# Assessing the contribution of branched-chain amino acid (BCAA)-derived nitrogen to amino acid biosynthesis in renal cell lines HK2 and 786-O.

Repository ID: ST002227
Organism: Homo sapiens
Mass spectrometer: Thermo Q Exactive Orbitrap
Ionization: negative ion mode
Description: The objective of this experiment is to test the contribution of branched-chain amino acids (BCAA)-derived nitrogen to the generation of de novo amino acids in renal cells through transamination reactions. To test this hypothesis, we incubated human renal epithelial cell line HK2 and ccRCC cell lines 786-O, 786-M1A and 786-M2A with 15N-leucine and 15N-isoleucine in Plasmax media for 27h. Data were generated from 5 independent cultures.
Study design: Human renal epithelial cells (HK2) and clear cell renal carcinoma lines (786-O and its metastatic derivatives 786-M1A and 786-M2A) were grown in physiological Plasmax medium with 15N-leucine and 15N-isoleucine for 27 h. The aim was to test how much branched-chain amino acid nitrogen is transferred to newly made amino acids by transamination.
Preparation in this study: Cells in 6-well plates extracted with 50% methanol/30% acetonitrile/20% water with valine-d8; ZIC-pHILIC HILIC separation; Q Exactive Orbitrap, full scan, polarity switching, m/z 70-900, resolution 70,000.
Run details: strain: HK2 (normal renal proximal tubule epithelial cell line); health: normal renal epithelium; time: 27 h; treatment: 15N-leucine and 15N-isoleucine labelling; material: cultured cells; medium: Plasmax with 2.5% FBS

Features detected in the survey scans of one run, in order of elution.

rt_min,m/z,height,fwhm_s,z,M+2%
15.36,125.900,1.7e5,9,-,-
15.36,281.150,1.3e5,210,-,-
15.38,174.954,1.8e5,194,-,-
15.43,84.009,6.1e5,20,-,-
15.43,144.975,4.6e5,8,-,-
15.43,96.960,1.3e5,116,-,-
15.43,219.186,8.1e4,127,-,-
15.45,156.942,5.4e5,6,-,-
15.47,95.980,3.6e5,79,-,-
15.47,125.900,1.5e5,5,-,-
15.47,126.905,7.8e4,134,-,-
15.49,138.019,5.9e5,9,-,-
15.49,129.092,4.2e5,9,-,-
15.49,85.029,1.6e5,76,-,-
15.54,102.056,2.4e5,64,-,-
15.56,156.942,5.6e5,7,-,-
15.58,105.936,6.4e5,8,-,-
15.58,94.993,5.2e5,9,-,-
15.58,346.844,1.2e5,146,-,-
15.65,129.092,4.2e5,12,-,-
15.67,84.009,5.4e5,7,-,-
15.67,99.925,1.2e5,104,-,-
15.69,78.919,1.8e5,11,-,-
15.72,98.024,2.2e5,28,-,-
15.80,138.019,6.1e5,19,-,-
15.84,94.993,5.4e5,9,-,-
15.84,322.861,5.0e4,105,-,-
15.87,78.919,1.6e5,11,-,-
15.87,219.166,6.6e4,13,-,-
15.89,129.092,4.2e5,12,-,-
15.93,144.975,4.9e5,31,-,-
15.93,78.919,1.7e5,8,-,-
15.96,118.918,1.0e5,42,-,-
15.98,94.993,5.4e5,8,-,-
16.00,154.947,4.4e5,13,-,-
16.00,76.970,2.0e5,16,-,-
16.00,125.900,1.7e5,49,-,-
16.02,105.936,7.0e5,16,-,-
16.02,144.975,4.6e5,5,-,-
16.02,129.092,4.1e5,23,-,-
16.02,78.959,2.1e5,25,-,-
16.02,152.035,1.8e5,21,-,-
16.07,190.918,7.0e4,127,-,-
16.09,94.993,5.7e5,8,-,-
16.13,78.919,1.8e5,14,-,-
16.15,105.936,7.1e5,21,-,-
16.15,156.942,6.8e5,33,-,-
16.15,107.934,3.3e5,35,-,-
16.15,80.917,2.3e5,21,-,-
16.15,76.970,2.1e5,8,-,-
16.17,154.947,4.3e5,34,-,-
16.19,157.123,8.9e5,17,-,-
16.28,95.980,3.1e5,5,-,-
16.28,76.970,2.0e5,8,-,-
16.32,84.009,5.8e5,17,-,-
16.32,164.939,6.8e4,131,-,-
16.36,152.035,1.9e5,63,-,-
16.36,125.900,1.6e5,13,-,-
16.36,256.890,8.2e4,133,-,-
16.36,452.808,5.8e4,130,-,-
16.39,388.833,5.2e4,76,-,-
16.43,98.024,2.2e5,7,-,-
16.43,102.056,2.2e5,49,-,-
16.43,219.166,6.3e4,13,-,-
16.47,156.942,7.2e5,17,-,-
16.52,125.900,1.7e5,6,-,-
16.54,80.917,2.2e5,25,-,-
16.54,114.056,1.4e5,92,-,-
16.54,172.969,7.7e4,124,-,-
16.58,94.993,6.9e5,9,-,-
16.58,98.024,2.2e5,36,-,-
16.65,129.092,4.3e5,19,-,-
16.65,125.899,1.8e5,13,-,-
16.67,96.977,2.4e5,112,-,-
16.67,76.970,2.1e5,32,-,-
16.69,102.056,2.2e5,5,-,-
16.69,255.900,5.1e4,79,-,-
16.71,154.947,3.8e5,12,-,-
16.73,94.993,7.5e5,9,-,-
16.73,134.961,2.1e5,202,-,-
16.78,105.936,7.5e5,18,-,-
16.78,123.902,5.2e5,154,-,-
16.78,143.915,1.8e5,68,-,-
16.80,121.029,7.0e5,61,-,-
16.82,129.092,4.3e5,12,-,-
16.82,219.141,5.6e4,129,-,-
16.86,125.900,2.0e5,13,-,-
16.86,198.953,8.3e4,252,-,-
16.86,219.166,6.3e4,20,-,-
16.86,308.882,6.0e4,72,-,-
16.88,146.965,7.7e5,110,-,-
16.88,146.024,2.0e5,148,-,-
16.93,129.092,3.9e5,6,-,-
16.93,80.917,2.1e5,34,-,-
16.95,102.056,2.2e5,12,-,-
16.95,125.900,1.7e5,5,-,-
16.95,169.098,1.2e5,281,-,-
16.95,118.009,7.9e4,101,-,-
16.95,341.868,6.4e4,32,-,-
17.01,125.900,1.9e5,10,-,-
17.01,194.868,1.5e5,151,-,-
17.03,157.123,9.1e5,26,-,-
17.03,129.092,4.0e5,6,-,-
17.03,76.970,2.0e5,19,-,-
17.06,94.993,8.2e5,19,-,-
17.06,122.967,3.0e5,50,-,-
17.08,120.972,1.6e5,113,-,-
17.08,115.003,8.3e4,14,-,-
17.10,203.834,5.0e4,68,-,-
17.14,138.019,5.8e5,39,-,-
17.16,414.846,5.1e4,30,-,-
17.18,83.036,5.6e4,151,-,-
17.20,361.864,6.8e4,6,-,-
17.23,166.957,8.9e5,6,-,-
17.23,116.959,1.5e5,87,-,-
17.25,94.993,8.5e5,14,-,-
17.25,105.936,7.6e5,27,-,-
17.25,125.900,2.1e5,14,-,-
17.25,76.970,1.8e5,5,-,-
17.25,160.949,5.9e4,68,-,-
17.27,123.902,6.6e5,27,-,-
17.27,167.851,3.3e5,148,-,-
17.27,171.847,1.5e5,147,-,-
17.27,127.897,9.9e4,143,-,-
17.27,629.782,6.3e4,6,-,-
17.27,160.849,5.4e4,52,-,-
17.27,520.809,5.0e4,17,-,-
17.29,169.849,4.8e5,151,-,-
17.29,96.988,3.9e5,4,-,-
17.29,101.980,2.5e5,32,-,-
17.29,200.932,9.2e4,13,-,-
17.29,576.800,7.4e4,6,-,-
17.31,180.957,2.1e5,10,-,-
17.31,118.951,1.8e5,14,-,-
17.31,715.750,8.9e4,5,-,-
17.31,180.951,6.8e4,11,-,-
17.33,105.936,8.9e5,11,-,-
17.33,158.943,4.6e5,11,-,-
17.33,196.935,3.7e5,9,-,-
17.33,134.985,2.0e5,8,-,-
17.33,140.965,1.7e5,11,-,-
17.35,107.934,4.5e5,24,-,-
17.35,102.056,2.6e5,28,-,-
17.35,200.957,2.4e5,10,-,-
17.35,306.896,1.7e5,9,-,-
17.35,184.976,1.1e5,6,-,-
17.37,121.029,7.0e5,38,-,-
17.37,84.009,6.9e5,83,-,-
17.37,264.907,3.5e5,14,-,-
17.37,288.886,1.8e5,32,-,-
17.40,129.092,4.8e5,22,-,-
17.40,330.879,3.1e5,7,-,-
17.40,228.964,2.4e5,7,-,-
17.40,122.962,2.0e5,9,-,-
17.40,372.892,2.0e5,10,-,-
17.40,470.837,1.6e5,9,-,-
17.42,434.842,6.2e5,20,-,-
17.42,162.966,5.3e5,5,-,-
17.42,500.814,3.9e5,6,-,-
17.42,258.908,3.1e5,10,-,-
17.42,100.996,3.0e5,31,-,-
17.42,100.975,2.9e5,26,-,-
17.42,180.925,2.7e5,6,-,-
17.42,246.929,2.2e5,14,-,-
17.42,180.970,1.7e5,18,-,-
17.44,417.855,6.8e5,6,-,-
17.44,224.915,5.3e5,11,-,-
17.44,162.939,4.1e5,23,-,-
17.44,227.947,2.6e5,11,-,-
17.46,162.953,8.2e5,23,-,-
17.46,123.970,7.1e5,16,-,-
17.46,166.954,7.0e5,9,-,-
17.46,228.957,6.4e5,23,-,-
17.46,230.947,5.9e5,15,-,-
17.46,211.952,5.5e5,13,-,-
17.46,323.904,4.3e5,11,-,-
17.46,188.947,3.6e5,8,-,-
17.46,128.980,3.2e5,18,-,-
17.46,274.925,2.7e5,23,-,-
17.46,473.858,2.4e5,11,-,-
17.48,162.967,8.8e5,17,-,-
17.48,291.894,8.8e5,19,-,-
17.48,334.879,7.8e5,11,-,-
17.48,370.871,4.1e5,13,-,-
17.48,334.922,3.1e5,18,-,-
17.48,606.778,2.8e5,9,-,-
17.48,266.928,2.7e5,14,-,-
17.48,379.889,2.7e5,13,-,-
17.48,340.908,2.3e5,16,-,-
17.48,188.924,1.6e5,15,-,-
17.48,162.901,1.1e5,16,-,-
17.48,100.993,8.1e4,10,-,-
17.50,311.890,9.0e5,15,-,-
17.50,568.831,8.2e5,11,-,-
17.50,82.974,7.1e5,22,-,-
17.50,450.841,6.5e5,12,-,-
17.50,621.813,6.1e5,11,-,-
17.50,643.794,6.0e5,9,-,-
17.50,183.983,4.5e5,13,-,-
17.50,99.006,4.4e5,22,-,-
